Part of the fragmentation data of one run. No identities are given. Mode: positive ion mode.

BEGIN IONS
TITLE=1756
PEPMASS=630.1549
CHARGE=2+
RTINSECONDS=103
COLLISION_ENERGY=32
527.091 8
395.051 25
386.587 6
386.086 28
320.064 7
264.552 14
264.050 100
263.008 16
223.003 6
208.036 9
198.029 8
133.050 19
115.039 8
113.035 22
END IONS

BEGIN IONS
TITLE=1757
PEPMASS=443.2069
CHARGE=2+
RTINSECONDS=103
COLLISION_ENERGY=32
643.304 12
615.310 7
443.207 100
434.702 12
434.202 34
399.690 7
390.685 18
376.688 18
367.682 15
201.124 8
183.113 13
110.072 89
102.055 9
84.045 8
END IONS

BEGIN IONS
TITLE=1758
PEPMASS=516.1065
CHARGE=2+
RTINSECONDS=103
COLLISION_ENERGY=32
543.065 16
411.023 13
317.007 15
298.997 8
278.981 20
268.986 5
245.078 6
238.975 12
226.976 6
113.035 100
END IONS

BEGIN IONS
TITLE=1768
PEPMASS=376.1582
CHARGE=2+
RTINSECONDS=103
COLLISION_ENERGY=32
729.326 3
386.213 3
376.159 100
367.663 7
366.107 3
327.632 13
195.088 6
134.027 7
132.102 28
116.070 3
112.087 3
110.071 22
86.097 17
70.065 7
END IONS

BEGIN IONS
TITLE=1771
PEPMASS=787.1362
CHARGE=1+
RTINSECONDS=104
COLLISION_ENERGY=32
543.066 41
411.024 69
317.007 69
298.996 45
278.981 100
268.986 28
256.985 12
250.975 11
244.985 12
240.990 19
238.975 69
226.975 33
184.965 23
70.029 12
END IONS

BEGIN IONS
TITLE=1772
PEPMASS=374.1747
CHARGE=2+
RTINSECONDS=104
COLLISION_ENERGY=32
374.175 100
365.663 35
310.142 20
195.088 44
167.093 19
148.080 16
147.077 87
136.076 80
130.050 55
129.102 61
110.072 35
101.071 24
84.081 31
84.045 34
END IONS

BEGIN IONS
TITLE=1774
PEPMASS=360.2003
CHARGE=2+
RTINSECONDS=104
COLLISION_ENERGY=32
373.171 9
360.200 58
355.161 9
352.188 8
351.687 27
299.168 7
293.684 7
285.170 6
244.130 11
226.119 11
129.102 68
106.050 17
86.096 40
84.081 100
END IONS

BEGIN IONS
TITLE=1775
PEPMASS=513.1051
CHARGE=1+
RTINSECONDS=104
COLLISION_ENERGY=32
287.047 26
285.041 41
269.030 38
259.040 25
257.035 100
241.031 19
239.025 21
229.038 63
227.025 24
215.023 27
199.018 21
191.024 23
175.019 22
157.008 39
END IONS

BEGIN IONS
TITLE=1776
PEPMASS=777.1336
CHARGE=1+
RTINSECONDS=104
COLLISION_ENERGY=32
533.064 100
515.055 55
421.037 32
403.027 17
331.003 17
325.014 19
309.009 25
307.004 67
288.993 41
278.999 34
234.983 18
212.987 42
194.977 66
176.966 53
END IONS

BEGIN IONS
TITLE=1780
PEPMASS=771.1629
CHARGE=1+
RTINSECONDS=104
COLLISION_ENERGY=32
545.104 16
527.094 50
413.063 19
395.051 100
301.034 19
281.020 15
263.009 32
241.014 17
223.003 28
211.004 18
187.003 26
168.992 33
150.982 15
110.976 26
END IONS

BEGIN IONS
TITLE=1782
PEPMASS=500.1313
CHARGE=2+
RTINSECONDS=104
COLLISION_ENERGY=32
512.125 7
511.113 20
397.089 7
380.077 10
379.074 56
265.042 17
256.563 13
256.061 38
247.030 19
225.036 11
207.026 7
133.050 24
115.039 10
113.035 100
END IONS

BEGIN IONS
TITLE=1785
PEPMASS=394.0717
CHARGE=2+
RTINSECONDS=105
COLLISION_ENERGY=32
317.014 11
278.981 17
262.091 23
244.084 14
238.975 14
113.035 100
70.065 11
63.960 8
63.288 7
58.872 8
END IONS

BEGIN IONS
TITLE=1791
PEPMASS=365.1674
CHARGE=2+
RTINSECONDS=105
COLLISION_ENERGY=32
615.275 11
501.239 19
386.209 11
348.141 14
243.578 85
235.067 16
221.068 47
212.065 15
116.071 60
113.036 11
98.024 10
88.039 18
87.055 38
70.065 100
END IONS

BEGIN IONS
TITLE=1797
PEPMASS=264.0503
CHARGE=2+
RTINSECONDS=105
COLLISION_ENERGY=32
281.019 24
223.003 16
187.003 26
168.992 48
150.982 27
133.105 18
133.050 35
132.102 100
115.039 21
113.035 25
110.975 16
86.096 71
85.029 21
57.034 20
END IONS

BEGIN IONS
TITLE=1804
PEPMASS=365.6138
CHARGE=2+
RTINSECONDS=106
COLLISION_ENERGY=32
348.138 6
244.081 19
243.579 100
235.066 18
221.569 13
221.069 69
212.064 10
172.560 7
116.071 24
113.035 16
88.039 7
87.056 19
84.044 7
70.065 37
END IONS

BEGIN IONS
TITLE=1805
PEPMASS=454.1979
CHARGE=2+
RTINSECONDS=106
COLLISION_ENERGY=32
454.202 68
322.029 23
320.028 5
177.040 12
132.102 100
110.071 4
86.096 48
END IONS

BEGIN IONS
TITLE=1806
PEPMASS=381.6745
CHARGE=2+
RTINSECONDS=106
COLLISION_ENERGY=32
373.174 32
372.668 100
266.969 32
247.109 40
212.065 22
195.089 42
167.094 18
154.942 25
136.932 33
136.076 78
110.072 42
102.056 28
84.081 22
84.044 27
END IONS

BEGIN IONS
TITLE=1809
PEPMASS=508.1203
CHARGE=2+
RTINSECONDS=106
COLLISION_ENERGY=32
527.090 7
478.126 8
395.051 29
281.018 7
264.553 15
264.051 100
263.009 20
223.004 7
208.037 11
198.030 12
133.050 25
115.039 9
113.035 28
85.028 7
END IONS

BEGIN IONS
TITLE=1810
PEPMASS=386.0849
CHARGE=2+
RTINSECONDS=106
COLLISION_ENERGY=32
395.053 68
281.020 16
264.051 100
263.009 55
223.003 21
208.037 23
198.029 25
168.992 29
150.981 23
133.050 66
115.039 30
113.035 43
85.028 22
57.034 16
END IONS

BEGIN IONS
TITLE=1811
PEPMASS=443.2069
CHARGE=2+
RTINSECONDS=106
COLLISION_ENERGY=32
643.307 11
615.307 7
443.207 100
434.698 9
434.202 30
399.690 9
390.685 16
376.688 17
368.185 8
367.682 14
201.123 8
183.113 13
110.072 84
102.055 8
END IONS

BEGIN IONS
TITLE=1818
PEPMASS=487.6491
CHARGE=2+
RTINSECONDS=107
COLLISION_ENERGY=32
457.147 23
413.159 14
352.133 4
267.059 4
244.079 57
243.579 100
235.066 11
226.064 4
221.569 6
221.069 39
172.559 4
113.035 14
END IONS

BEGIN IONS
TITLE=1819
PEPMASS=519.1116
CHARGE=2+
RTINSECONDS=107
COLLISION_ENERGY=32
622.726 12
545.103 12
527.095 26
524.111 27
519.115 21
514.146 42
501.100 12
438.798 10
395.051 53
394.915 9
281.021 12
267.059 100
84.677 12
END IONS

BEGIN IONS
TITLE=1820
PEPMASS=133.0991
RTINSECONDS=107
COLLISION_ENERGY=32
87.100 100
86.097 24
70.073 9
END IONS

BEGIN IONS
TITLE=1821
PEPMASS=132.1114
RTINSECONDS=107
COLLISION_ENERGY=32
86.097 100
69.070 10
END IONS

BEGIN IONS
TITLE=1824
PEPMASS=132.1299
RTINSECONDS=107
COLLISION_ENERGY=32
86.096 100
69.070 9
END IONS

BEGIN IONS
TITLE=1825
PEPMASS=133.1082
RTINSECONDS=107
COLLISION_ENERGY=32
87.100 100
86.096 26
70.073 9
END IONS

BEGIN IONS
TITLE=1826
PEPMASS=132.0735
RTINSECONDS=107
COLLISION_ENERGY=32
86.096 100
69.070 9
END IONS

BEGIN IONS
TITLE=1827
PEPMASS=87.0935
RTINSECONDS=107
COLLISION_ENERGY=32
70.073 100
69.070 14
59.069 4
58.060 11
57.058 6
END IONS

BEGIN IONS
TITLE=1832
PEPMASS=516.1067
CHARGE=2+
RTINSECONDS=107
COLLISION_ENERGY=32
486.136 68
478.126 93
113.035 100
113.018 52
86.097 56
END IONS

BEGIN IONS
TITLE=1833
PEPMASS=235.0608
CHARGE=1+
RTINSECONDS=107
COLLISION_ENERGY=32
235.061 100
193.015 2
175.004 1
70.065 2
60.045 1
END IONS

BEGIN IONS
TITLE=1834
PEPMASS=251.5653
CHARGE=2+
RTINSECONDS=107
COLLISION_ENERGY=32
356.056 13
328.061 30
229.557 14
229.055 100
220.049 25
216.125 12
205.046 13
194.052 12
102.055 76
88.039 33
84.044 54
72.081 46
70.029 11
59.037 14
END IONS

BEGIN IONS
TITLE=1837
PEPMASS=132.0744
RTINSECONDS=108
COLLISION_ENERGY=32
86.097 100
69.070 10
END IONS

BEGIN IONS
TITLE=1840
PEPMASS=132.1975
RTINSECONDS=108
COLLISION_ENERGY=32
86.097 100
69.070 8
END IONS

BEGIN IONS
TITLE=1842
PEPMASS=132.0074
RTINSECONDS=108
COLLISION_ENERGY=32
86.096 100
69.070 9
END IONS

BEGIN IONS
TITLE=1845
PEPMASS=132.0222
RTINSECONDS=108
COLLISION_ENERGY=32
86.096 100
69.070 9
END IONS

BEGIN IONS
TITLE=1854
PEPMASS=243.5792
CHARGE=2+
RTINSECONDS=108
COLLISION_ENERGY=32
243.580 11
235.066 8
226.068 26
221.570 16
221.069 100
212.063 6
206.063 5
172.560 8
163.555 6
157.555 6
148.550 10
104.107 6
102.055 4
84.044 11
END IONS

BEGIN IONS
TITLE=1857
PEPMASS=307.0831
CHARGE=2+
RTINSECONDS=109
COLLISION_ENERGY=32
355.075 23
275.569 10
257.079 10
247.079 14
243.046 11
235.021 16
231.045 32
179.049 15
177.033 27
162.022 9
130.050 100
86.097 19
84.044 72
76.040 14
END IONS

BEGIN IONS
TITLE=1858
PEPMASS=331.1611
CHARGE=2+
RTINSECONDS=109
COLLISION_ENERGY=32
390.199 20
373.172 40
372.189 22
262.140 20
240.134 32
239.150 23
226.119 30
209.092 14
173.056 15
145.061 19
129.102 100
88.040 48
84.081 28
72.081 86
END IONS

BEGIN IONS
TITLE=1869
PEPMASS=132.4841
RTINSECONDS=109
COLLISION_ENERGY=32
87.100 5
86.097 100
69.070 10
END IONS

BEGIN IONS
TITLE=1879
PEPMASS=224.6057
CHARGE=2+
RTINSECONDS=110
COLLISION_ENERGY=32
229.003 13
228.022 14
227.041 100
215.102 5
210.010 7
209.032 12
208.033 25
207.033 16
187.108 15
130.050 5
84.045 10
END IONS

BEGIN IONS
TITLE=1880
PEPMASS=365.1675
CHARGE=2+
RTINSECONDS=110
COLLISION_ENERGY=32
501.237 7
244.080 7
243.579 100
235.066 24
221.068 64
186.066 6
129.139 9
116.071 25
113.035 14
98.024 7
88.040 10
87.056 15
84.045 8
70.065 33
END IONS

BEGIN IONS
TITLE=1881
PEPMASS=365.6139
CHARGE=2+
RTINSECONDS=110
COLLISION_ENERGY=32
348.122 8
246.075 17
244.079 14
243.579 100
235.067 20
221.571 9
221.068 70
212.064 7
172.560 7
138.055 9
116.071 20
113.035 13
87.055 12
70.065 31
END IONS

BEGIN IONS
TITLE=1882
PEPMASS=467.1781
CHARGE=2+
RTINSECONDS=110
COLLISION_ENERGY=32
487.150 9
486.152 76
456.139 47
448.200 12
412.150 40
351.131 9
297.121 9
234.109 100
217.082 18
215.104 10
199.070 10
187.106 27
147.076 49
130.051 25
END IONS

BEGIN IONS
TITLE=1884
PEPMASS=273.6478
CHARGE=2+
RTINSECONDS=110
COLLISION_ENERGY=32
431.267 36
275.171 19
258.145 58
257.161 19
240.135 25
226.119 38
147.114 30
130.086 20
129.103 100
101.071 20
84.081 40
84.044 17
72.081 61
70.029 69
END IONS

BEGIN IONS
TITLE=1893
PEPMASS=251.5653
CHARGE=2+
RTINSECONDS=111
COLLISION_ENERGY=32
356.054 14
328.058 31
326.045 11
229.555 20
229.055 100
220.049 21
194.053 13
187.108 12
102.055 77
88.039 31
84.045 48
72.081 24
70.029 12
59.037 15
END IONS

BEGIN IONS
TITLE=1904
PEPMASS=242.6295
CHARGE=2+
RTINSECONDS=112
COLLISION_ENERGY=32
267.109 38
266.125 20
249.098 40
248.114 25
221.106 16
221.068 28
220.119 18
196.060 16
173.129 100
156.077 56
110.072 44
104.107 23
86.097 49
60.045 41
END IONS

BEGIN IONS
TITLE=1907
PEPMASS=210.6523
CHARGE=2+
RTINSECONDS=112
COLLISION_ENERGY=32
229.002 20
208.097 100
202.139 12
192.065 20
165.054 19
164.107 13
162.092 38
143.001 17
136.075 12
129.139 33
112.112 91
85.076 27
84.081 14
72.081 10
END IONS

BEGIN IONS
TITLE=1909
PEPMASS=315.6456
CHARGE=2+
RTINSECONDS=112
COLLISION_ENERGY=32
498.196 37
497.209 26
426.211 6
383.169 14
301.061 8
298.130 17
249.601 8
226.597 10
196.095 68
143.032 16
116.071 55
102.054 7
84.044 21
70.065 100
END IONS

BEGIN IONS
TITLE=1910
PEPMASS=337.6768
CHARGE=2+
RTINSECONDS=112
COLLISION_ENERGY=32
431.261 29
336.166 24
275.172 29
258.145 100
257.161 27
181.061 25
147.113 54
130.086 40
129.102 88
102.055 29
101.071 30
84.081 49
84.044 92
72.081 47
END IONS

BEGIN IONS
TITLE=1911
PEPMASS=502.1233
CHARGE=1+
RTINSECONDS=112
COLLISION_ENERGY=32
502.118 100
484.107 35
472.101 18
458.128 20
428.118 23
410.109 31
393.082 33
368.097 24
367.108 34
288.027 25
270.013 21
244.038 24
226.030 27
224.012 23
END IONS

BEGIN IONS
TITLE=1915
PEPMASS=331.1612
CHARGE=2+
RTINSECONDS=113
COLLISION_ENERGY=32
390.202 20
373.173 39
372.190 22
262.140 24
240.134 37
239.151 22
226.119 34
173.055 17
145.061 21
129.102 100
127.051 18
88.040 49
84.081 25
72.081 82
END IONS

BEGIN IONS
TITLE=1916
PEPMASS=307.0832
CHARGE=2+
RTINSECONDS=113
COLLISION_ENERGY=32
355.074 26
298.571 6
275.568 8
257.079 9
243.042 12
235.021 17
231.043 35
179.048 14
177.033 27
162.022 8
131.045 8
130.050 100
84.044 81
76.039 18
END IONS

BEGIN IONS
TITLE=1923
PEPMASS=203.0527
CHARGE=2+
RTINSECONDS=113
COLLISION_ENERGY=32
203.052 20
129.139 100
112.112 55
END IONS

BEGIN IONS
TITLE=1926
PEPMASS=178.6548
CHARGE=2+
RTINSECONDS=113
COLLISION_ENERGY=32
161.013 83
159.946 77
144.102 98
136.954 51
132.958 53
118.943 85
112.113 76
105.935 100
104.964 48
102.948 33
98.097 43
90.948 49
84.960 76
72.937 45
END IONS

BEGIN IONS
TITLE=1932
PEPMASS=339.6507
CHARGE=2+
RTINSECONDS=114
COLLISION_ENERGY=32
316.648 12
281.134 10
245.119 16
226.015 100
210.021 21
200.077 8
129.998 11
129.103 42
128.035 19
112.930 8
86.097 25
84.081 14
84.045 14
82.029 13
END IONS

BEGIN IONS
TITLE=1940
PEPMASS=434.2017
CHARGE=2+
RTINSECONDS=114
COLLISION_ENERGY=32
434.202 100
425.692 17
425.195 22
374.674 11
360.675 13
355.162 9
321.159 9
257.126 12
240.137 16
239.115 13
129.102 65
110.072 60
84.081 22
84.044 12
END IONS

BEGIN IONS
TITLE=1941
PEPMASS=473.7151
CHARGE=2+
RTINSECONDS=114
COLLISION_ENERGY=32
703.339 64
532.274 16
456.189 29
445.244 35
261.151 18
244.095 59
227.066 27
226.082 16
186.124 24
176.067 30
133.061 100
129.103 58
88.040 44
70.065 19
END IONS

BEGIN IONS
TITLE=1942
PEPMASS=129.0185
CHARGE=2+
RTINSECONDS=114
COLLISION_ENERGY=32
129.018 65
112.112 100
111.043 6
101.107 4
101.060 7
84.081 47
84.070 6
84.045 67
83.069 17
83.049 8
72.081 5
68.997 12
58.066 8
57.034 5
END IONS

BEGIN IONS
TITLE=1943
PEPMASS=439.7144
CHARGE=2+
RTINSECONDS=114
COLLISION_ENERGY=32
430.710 36
421.700 25
355.160 22
327.148 100
193.082 62
176.065 37
175.071 32
129.102 32
106.050 72
101.070 38
86.096 42
84.080 29
84.044 37
72.080 27
END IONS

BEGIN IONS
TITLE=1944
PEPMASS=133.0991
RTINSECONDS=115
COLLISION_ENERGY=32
87.100 100
86.096 23
END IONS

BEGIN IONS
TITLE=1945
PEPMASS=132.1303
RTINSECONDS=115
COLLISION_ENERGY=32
86.096 100
END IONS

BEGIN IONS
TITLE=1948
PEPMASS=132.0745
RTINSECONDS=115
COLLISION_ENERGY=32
86.096 100
END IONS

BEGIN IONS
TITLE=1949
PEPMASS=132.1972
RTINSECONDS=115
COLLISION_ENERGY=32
86.096 100
END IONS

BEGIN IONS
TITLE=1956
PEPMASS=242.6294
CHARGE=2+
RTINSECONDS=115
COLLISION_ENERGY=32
267.107 29
266.127 18
249.099 37
248.114 21
221.103 15
220.120 18
196.061 49
183.912 26
173.129 87
156.076 45
110.071 51
104.107 100
86.097 78
60.045 35
END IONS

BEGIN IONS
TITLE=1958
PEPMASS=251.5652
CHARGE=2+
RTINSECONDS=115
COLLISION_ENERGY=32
234.135 9
233.149 25
229.057 16
223.028 10
216.124 38
215.140 12
206.987 9
205.017 25
198.112 18
118.768 8
104.305 8
82.080 9
72.081 100
70.450 8
END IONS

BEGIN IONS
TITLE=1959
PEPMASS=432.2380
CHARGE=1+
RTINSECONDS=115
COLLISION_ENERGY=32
319.154 100
301.144 60
206.070 22
188.059 13
171.033 7
170.049 10
END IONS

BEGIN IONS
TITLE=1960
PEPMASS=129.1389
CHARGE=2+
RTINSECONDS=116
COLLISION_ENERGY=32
129.139 67
112.112 96
111.043 6
84.081 78
84.045 100
83.069 18
83.049 8
82.065 8
72.081 6
70.065 6
68.997 9
58.065 9
57.034 4
END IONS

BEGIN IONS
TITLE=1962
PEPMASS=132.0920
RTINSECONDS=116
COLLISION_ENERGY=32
86.096 100
END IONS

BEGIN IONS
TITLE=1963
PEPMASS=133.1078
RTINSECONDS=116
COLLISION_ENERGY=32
133.106 5
87.100 100
86.097 25
END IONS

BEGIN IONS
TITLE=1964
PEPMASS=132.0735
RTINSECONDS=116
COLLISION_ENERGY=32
86.097 100
END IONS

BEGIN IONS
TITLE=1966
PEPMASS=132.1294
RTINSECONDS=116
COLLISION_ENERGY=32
86.096 100
END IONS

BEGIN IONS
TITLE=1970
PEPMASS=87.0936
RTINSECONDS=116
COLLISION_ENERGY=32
70.074 100
69.070 99
54.006 64
53.003 46
END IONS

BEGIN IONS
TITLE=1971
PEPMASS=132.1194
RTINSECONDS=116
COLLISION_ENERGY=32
86.096 100
END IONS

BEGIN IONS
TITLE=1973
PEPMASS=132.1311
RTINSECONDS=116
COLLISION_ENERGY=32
86.096 100
END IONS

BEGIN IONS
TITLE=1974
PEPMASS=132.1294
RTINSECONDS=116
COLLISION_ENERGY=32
86.096 100
END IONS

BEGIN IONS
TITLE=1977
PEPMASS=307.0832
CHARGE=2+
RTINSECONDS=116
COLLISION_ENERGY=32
459.555 13
355.075 20
239.920 10
231.047 24
216.874 11
191.898 11
179.049 18
177.033 18
130.049 76
93.209 10
86.096 100
84.045 64
74.183 12
63.031 10
END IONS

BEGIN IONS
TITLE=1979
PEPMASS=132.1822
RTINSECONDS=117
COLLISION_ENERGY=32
86.097 100
END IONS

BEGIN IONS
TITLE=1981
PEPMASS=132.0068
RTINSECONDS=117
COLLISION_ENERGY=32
86.097 100
END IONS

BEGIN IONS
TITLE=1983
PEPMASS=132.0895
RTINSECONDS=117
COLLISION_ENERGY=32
86.097 100
END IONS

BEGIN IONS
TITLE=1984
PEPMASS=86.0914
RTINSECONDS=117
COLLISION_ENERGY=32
69.070 100
53.003 95
51.952 32
END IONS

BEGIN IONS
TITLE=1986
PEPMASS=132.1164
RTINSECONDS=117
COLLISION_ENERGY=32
86.096 100
END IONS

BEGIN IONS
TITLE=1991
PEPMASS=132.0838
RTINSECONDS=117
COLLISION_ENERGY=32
86.096 100
END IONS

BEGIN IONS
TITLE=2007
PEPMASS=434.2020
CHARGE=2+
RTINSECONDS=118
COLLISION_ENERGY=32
434.202 100
425.691 17
425.198 15
383.679 9
374.672 8
360.675 14
257.126 12
240.136 14
239.114 10
222.124 8
129.102 61
110.071 60
84.081 18
84.044 12
END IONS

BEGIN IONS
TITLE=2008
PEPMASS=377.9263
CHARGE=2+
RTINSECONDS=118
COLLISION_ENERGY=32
377.928 27
373.671 13
352.165 11
334.151 7
237.135 11
209.138 17
164.119 9
129.103 10
110.071 100
88.039 12
87.055 8
84.081 11
72.081 15
60.045 11
END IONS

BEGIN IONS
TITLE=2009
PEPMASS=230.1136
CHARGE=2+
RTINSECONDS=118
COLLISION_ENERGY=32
304.161 28
286.151 34
221.110 13
212.092 11
175.119 52
165.593 26
156.587 82
128.071 31
116.071 17
110.060 100
86.097 37
84.044 47
82.065 27
70.065 18
END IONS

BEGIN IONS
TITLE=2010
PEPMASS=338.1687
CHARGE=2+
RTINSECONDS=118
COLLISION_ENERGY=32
431.252 23
355.161 41
275.173 25
258.146 96
257.160 30
218.077 75
181.061 23
147.113 55
130.087 40
129.103 76
102.055 27
84.081 46
84.045 100
72.081 69
END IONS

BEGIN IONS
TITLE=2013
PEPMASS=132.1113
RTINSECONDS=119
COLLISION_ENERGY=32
86.096 100
END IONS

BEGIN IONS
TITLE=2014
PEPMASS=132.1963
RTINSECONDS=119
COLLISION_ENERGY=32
87.100 4
86.097 100
END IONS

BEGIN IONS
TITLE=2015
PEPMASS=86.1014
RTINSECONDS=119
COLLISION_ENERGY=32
73.068 35
69.070 100
53.002 74
END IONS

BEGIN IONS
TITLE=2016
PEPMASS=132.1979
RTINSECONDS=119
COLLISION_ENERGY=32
87.100 4
86.096 100
END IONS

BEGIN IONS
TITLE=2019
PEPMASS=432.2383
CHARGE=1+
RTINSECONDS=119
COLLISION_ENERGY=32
319.154 100
319.068 5
301.143 58
224.080 4
206.069 22
188.060 11
171.033 7
170.050 7
END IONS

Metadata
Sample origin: Homo sapiens
Acquired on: Thermo Q Exactive HF-X Orbitrap
Study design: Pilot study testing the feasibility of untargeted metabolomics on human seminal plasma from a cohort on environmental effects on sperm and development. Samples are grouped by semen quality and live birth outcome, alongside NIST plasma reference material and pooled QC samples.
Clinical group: low semen quality
Material: seminal plasma
Birth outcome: Live birth
This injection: seminal quality: LSQ
Title: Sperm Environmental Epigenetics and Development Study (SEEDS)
